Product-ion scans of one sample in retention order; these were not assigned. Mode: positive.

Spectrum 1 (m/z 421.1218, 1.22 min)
strong (>30%): 219.0816
medium (5-30%): 250.0459 220.0845 217.0655 175.0536 251.0524 403.1055 171.0733 292.0822
weak (<5%): 183.0534 393.1292 185.0933

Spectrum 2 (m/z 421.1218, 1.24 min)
strong (>30%): 219.0806
medium (5-30%): 292.0793 220.0855 217.0629 251.0497 275.0495 393.1265 250.0428 175.0524 203.0544 221.0747 296.0717
weak (<5%): 173.1274 332.0727 125.0715 377.0948

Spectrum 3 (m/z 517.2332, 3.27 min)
strong (>30%): 312.1569 183.1133 340.1507
medium (5-30%): 313.1608 211.1089 455.2126 184.1175 341.1543 116.0706 247.1098
weak (<5%): 227.1025 229.1187 354.1664 456.2172 203.1015 213.0848 102.0536 155.1165 330.1659 228.1333 514.2258 141.1009 314.1657 230.1151 515.2338 219.0839 251.0505 300.1383

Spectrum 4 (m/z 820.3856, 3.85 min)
strong (>30%): 344.1202 558.2515 820.3850 187.1446 229.0937 215.1395 457.2057 541.2233
medium (5-30%): 559.2569 671.3338 343.1637 540.2396 329.1818 230.0794 654.3110 345.1231 653.3236 426.1977 626.3150 523.2175 327.0945 542.2274 606.2541 524.2042 643.3426 86.0952 672.3431 443.2236

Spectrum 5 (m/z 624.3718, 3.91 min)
strong (>30%): 622.0286
medium (5-30%): 540.0057
weak (<5%): 477.9893 558.0170 254.1501 475.9940 353.2206 393.9706 455.9864

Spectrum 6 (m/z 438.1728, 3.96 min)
strong (>30%): 287.1400 272.1169 315.1353 227.1182 269.1281
medium (5-30%): 229.1338 255.1126 288.1450 286.1336 228.1255 270.1310 86.0965 241.1334 273.1189 254.1086 271.1444 289.1563 268.1224 192.0300 290.1606 213.1039 241.0684 271.1125 301.1188 215.1095 257.1322 274.1201 214.1072

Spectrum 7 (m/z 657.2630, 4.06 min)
strong (>30%): 173.0926 343.1671 464.2197
medium (5-30%): 465.2230 587.2872 344.1692 253.0840 209.0594 466.2322 174.0962 270.1097 588.2917 301.1542 287.1358 299.1414
weak (<5%): 167.0858 589.2969 183.0767 657.2568 347.1034 269.1242 467.2312 331.6554 571.2126 86.0979 392.1953 450.1986 211.0703

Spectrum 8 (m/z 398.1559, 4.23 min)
strong (>30%): 182.0499 266.1081
medium (5-30%): 248.0961 183.0533 267.1113 209.0622 184.0458 231.0691 343.1664 124.0747 268.1093 123.0666 344.1666 392.1930
weak (<5%): 122.0598 194.0453 297.1245 257.1274 108.0815 249.0961 134.0452 136.0760 129.1005 299.1422 165.0201 212.1247

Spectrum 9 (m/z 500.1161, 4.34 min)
strong (>30%): 418.1435
medium (5-30%): 419.1458 420.1543 372.1388
weak (<5%): 360.1403 314.1462 373.1382 282.1609 326.1496 421.1602 500.1145 316.1489 346.1226 374.1553 361.1405

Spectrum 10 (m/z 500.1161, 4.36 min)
strong (>30%): 418.1440
medium (5-30%): 419.1467 420.1535 372.1404
weak (<5%): 314.1479 282.1612 373.1420 421.1603 360.1380 343.1648 374.1512 326.1479

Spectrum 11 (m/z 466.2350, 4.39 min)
strong (>30%): 344.1740
medium (5-30%): 345.1763 285.1594 343.1653 466.2310
weak (<5%): 286.1611 271.1448 346.1828 120.0820

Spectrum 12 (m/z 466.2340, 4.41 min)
strong (>30%): 344.1735
medium (5-30%): 285.1613 345.1770 343.1665 271.1445 466.2346
weak (<5%): 286.1650 212.1323 346.1816 225.1394 179.0940

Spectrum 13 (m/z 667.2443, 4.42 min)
strong (>30%): 544.1756 545.1841 465.2267 667.2443 464.2164 450.2048 462.2069 585.2739 463.2083
medium (5-30%): 587.2869 546.1819 299.1389 466.2318 586.2769 404.2013 392.1955 451.2018 419.2228 120.0820 443.2830 406.2176 588.2878 421.2395 426.1475 480.2147 298.1295 405.2023 348.2124

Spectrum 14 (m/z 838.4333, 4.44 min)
strong (>30%): 654.3137 261.1234 233.1297 489.2353 655.3160 374.2095
medium (5-30%): 838.4303 445.2419 262.1273 558.3257 282.1841 490.2365 375.2115 835.3314 417.2492 394.2009 185.1290 656.3231 530.3340 725.3552 836.3348 234.1314 392.1840 446.2474 277.1559 229.1199 278.1519 332.1618

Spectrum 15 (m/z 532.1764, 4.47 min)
strong (>30%): 466.1985 452.2182 467.2025
medium (5-30%): 299.1391 453.2228 304.1189 163.0874 285.1232 166.0875 450.2012 468.2026 305.1222 454.2298 271.1451
weak (<5%): 300.1445 392.1938 239.1201 225.1031 393.1993 185.1660 213.1613 190.1094 286.1334 390.1826 287.1384 86.0964 448.1944 422.2087

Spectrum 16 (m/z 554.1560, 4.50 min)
strong (>30%): 474.2011 277.1306
medium (5-30%): 475.2018 311.1375 554.1566 323.1380 229.1567 464.2195 173.0919 465.2232 430.2062 278.1324 271.1429
weak (<5%): 309.1257 451.2050 176.0662 199.1821 227.1786 213.1611 312.1404 116.0705 227.0673 431.2217 321.1208 86.0939 120.0796

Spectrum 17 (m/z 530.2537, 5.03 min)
strong (>30%): 530.2521
medium (5-30%): 397.3055 415.3308
weak (<5%): 211.1458

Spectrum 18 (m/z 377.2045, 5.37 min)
strong (>30%): 377.2036
medium (5-30%): 359.1922 104.9678 122.9786
weak (<5%): 360.1967 121.0998 102.9522 135.1155 375.2042

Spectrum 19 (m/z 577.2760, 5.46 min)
strong (>30%): 577.2784
medium (5-30%): 142.9385
weak (<5%): 575.2617 457.3293 144.9349

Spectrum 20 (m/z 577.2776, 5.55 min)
strong (>30%): 577.2782
medium (5-30%): 142.9390
weak (<5%): 457.3335 401.3086 575.2676

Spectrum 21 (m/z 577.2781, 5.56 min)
strong (>30%): 577.2783
medium (5-30%): 142.9387
weak (<5%): 457.3320 458.3326 401.3021 575.2637 419.3136 160.9473 199.0239 402.2989 399.3257

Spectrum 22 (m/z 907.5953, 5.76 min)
strong (>30%): 417.3369 399.3264 497.2927
medium (5-30%): 418.3404 435.3477 515.3038 400.3288 381.3160 498.2982 479.2832 436.3505
weak (<5%): 516.3088 419.3435 461.2711 363.3068 382.3205 499.2939 357.2792 480.2878 559.2679

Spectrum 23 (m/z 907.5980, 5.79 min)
strong (>30%): 417.3372 399.3268 418.3406 497.2922
medium (5-30%): 435.3499 515.3055 381.3160 400.3310 498.2957 479.2808 559.2700 516.3082
weak (<5%): 389.2675 357.2801 419.3391 382.3205 436.3454 401.3396 560.2778 461.2729 390.2672 499.2936 363.3056

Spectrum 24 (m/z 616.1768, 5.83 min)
strong (>30%): 616.1763 557.1635
medium (5-30%): 558.1663 614.1803 559.2683
weak (<5%): 559.1722 555.1733 439.3193 540.0085 498.1525 560.2643 499.1567 556.1813 544.1558 217.0309 199.0202 164.9190 543.1469 547.2670 383.3304

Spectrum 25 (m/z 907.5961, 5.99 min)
strong (>30%): 401.3422 402.3454
medium (5-30%): 481.2982 482.3015
weak (<5%): 403.3488 373.2740

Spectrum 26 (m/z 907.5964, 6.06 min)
strong (>30%): 401.3421 402.3456
medium (5-30%): 481.2984 482.3011
weak (<5%): 403.3485 373.2746 383.3307 355.2631 483.2981 391.2858

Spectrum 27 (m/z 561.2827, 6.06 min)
strong (>30%): 561.2830
medium (5-30%): 142.9386
weak (<5%): 160.9496 144.9357 559.2657

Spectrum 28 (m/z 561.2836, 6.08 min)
strong (>30%): 561.2833
medium (5-30%): 142.9386
weak (<5%): 144.9342 160.9482 148.0056 559.2645

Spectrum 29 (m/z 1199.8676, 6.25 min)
strong (>30%): 415.2828
medium (5-30%): 416.2863 433.2935 434.2966
weak (<5%): 807.5733 417.2896 808.5781 611.4286

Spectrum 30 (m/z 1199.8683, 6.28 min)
strong (>30%): 415.2828
medium (5-30%): 416.2864 433.2933 807.5734
weak (<5%): 434.2964 417.2891 808.5771

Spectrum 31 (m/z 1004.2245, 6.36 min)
strong (>30%): 415.2838
medium (5-30%): 416.2867 433.2929 357.2763 434.2888
weak (<5%): 413.2679 579.1964

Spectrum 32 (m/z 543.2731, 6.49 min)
strong (>30%): 543.2737 142.9386
medium (5-30%): 541.2584 166.0872 460.3506 437.2580
weak (<5%): 144.9382 200.9534 504.3481 120.0811 160.9484 424.3311 339.2676 442.3312

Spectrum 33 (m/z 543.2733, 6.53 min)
strong (>30%): 543.2723 142.9386
medium (5-30%): 541.2501 460.3445 160.9507 200.9535 166.0909
weak (<5%): 442.3374 441.3355 443.3347

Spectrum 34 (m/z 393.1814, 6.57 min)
strong (>30%): 375.1702
medium (5-30%): 138.9551 347.1770 376.1752 104.9681 393.1790 107.0882 135.1185 199.1470
weak (<5%): 93.0702

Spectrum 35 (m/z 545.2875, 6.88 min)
strong (>30%): 142.9388 545.2888
medium (5-30%): 543.2748
weak (<5%): 144.9359

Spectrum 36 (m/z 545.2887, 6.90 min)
strong (>30%): 142.9385 545.2880
weak (<5%): 144.9349 160.9487 543.2773

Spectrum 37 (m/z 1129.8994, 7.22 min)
strong (>30%): 359.2956
medium (5-30%): 360.2989 341.2854
weak (<5%): 323.2744 361.3025 342.2883 195.1375 149.1325 209.1539 249.1854 163.1483 263.2014 177.1647 169.1230 223.1696 245.2277

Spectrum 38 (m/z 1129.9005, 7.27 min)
strong (>30%): 359.2957
medium (5-30%): 360.2983 341.2863 421.2704 361.3044
weak (<5%): 342.2863 163.1483 205.1976 699.5711 195.1346 151.1492 177.1626 169.1176 237.1882 249.1804 323.2781 245.2274 646.6171 263.1987 701.5764 149.1340 217.2009

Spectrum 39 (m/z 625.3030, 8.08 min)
strong (>30%): 622.0284
medium (5-30%): 623.0313 625.3013 540.0065
weak (<5%): 477.9902 558.0155 552.2742 393.9719 541.0106 565.2808 475.9925 413.9798 455.9870 566.2875

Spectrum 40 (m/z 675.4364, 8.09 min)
strong (>30%): 349.2115 373.2119
medium (5-30%): 350.2144 374.2168
weak (<5%): 675.4344 195.1024

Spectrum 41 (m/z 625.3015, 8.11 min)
strong (>30%): 622.0286
medium (5-30%): 623.0302 540.0052 625.3007 477.9914
weak (<5%): 558.0165 475.9932 393.9713 331.9542 455.9878 552.2756 541.0109 415.9720

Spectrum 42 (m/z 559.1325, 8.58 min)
strong (>30%): 559.1308
weak (<5%): 301.0697

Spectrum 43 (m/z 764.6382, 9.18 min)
strong (>30%): 764.6401 762.6171
medium (5-30%): 761.6168 474.3813 284.8159 184.0743 760.6133
weak (<5%): 184.8892 456.3708 164.0080 190.9018 506.4984

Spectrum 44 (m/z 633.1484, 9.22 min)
strong (>30%): 633.1486
medium (5-30%): 145.0528
weak (<5%): 184.8925

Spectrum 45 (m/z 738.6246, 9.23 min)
strong (>30%): 738.6240
medium (5-30%): 599.5019 736.6104 600.5068 313.2744
weak (<5%): 474.3822 330.2801 203.1815 456.3700 500.3973 239.2382 601.5191 162.1131 314.2737 282.2834 163.1534 361.2740 284.8145

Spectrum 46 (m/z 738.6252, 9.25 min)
strong (>30%): 738.6246 599.5020
medium (5-30%): 313.2751 600.5090 736.6077
weak (<5%): 314.2791 474.3828 282.2827 95.0838 144.1019 361.2760 239.2374 601.5151 109.1016 203.1800 97.0641 133.1009 269.2253 330.2798 184.0714 119.0853 500.3970 131.0873 446.7106

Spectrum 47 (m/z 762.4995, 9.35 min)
strong (>30%): 164.0099 621.4851 760.6101 762.5065 719.4647 622.4889 599.5017 720.4572
medium (5-30%): 120.9656 313.2710 623.4925 184.0707 625.5156 600.5068 474.3790 463.2233 657.5530 284.8119 415.2261 626.5438 433.2302 721.4680

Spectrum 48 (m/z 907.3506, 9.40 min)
strong (>30%): 907.3486
weak (<5%): 738.6229 739.6283 284.8144 886.3666

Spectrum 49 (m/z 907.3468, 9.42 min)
strong (>30%): 907.3506
medium (5-30%): 738.6193 284.8127
weak (<5%): 739.6432 446.7133

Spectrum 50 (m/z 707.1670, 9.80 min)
strong (>30%): 707.1703
weak (<5%): 355.0749

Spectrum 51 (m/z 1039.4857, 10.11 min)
strong (>30%): 871.5748 872.5763
medium (5-30%): 593.2751 873.5792 592.2682 594.2822 533.2524 874.5806
weak (<5%): 534.2508

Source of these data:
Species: Kyphosus vaigiensis
MS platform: maXis
Preparation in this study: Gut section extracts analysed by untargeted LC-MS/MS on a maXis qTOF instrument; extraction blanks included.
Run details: treatment: Gracilaria diet; setting: farmed; material: gut (foregut or midgut)
Study: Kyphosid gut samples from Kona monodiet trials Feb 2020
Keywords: fish, seaweed, digestion, metabolomics
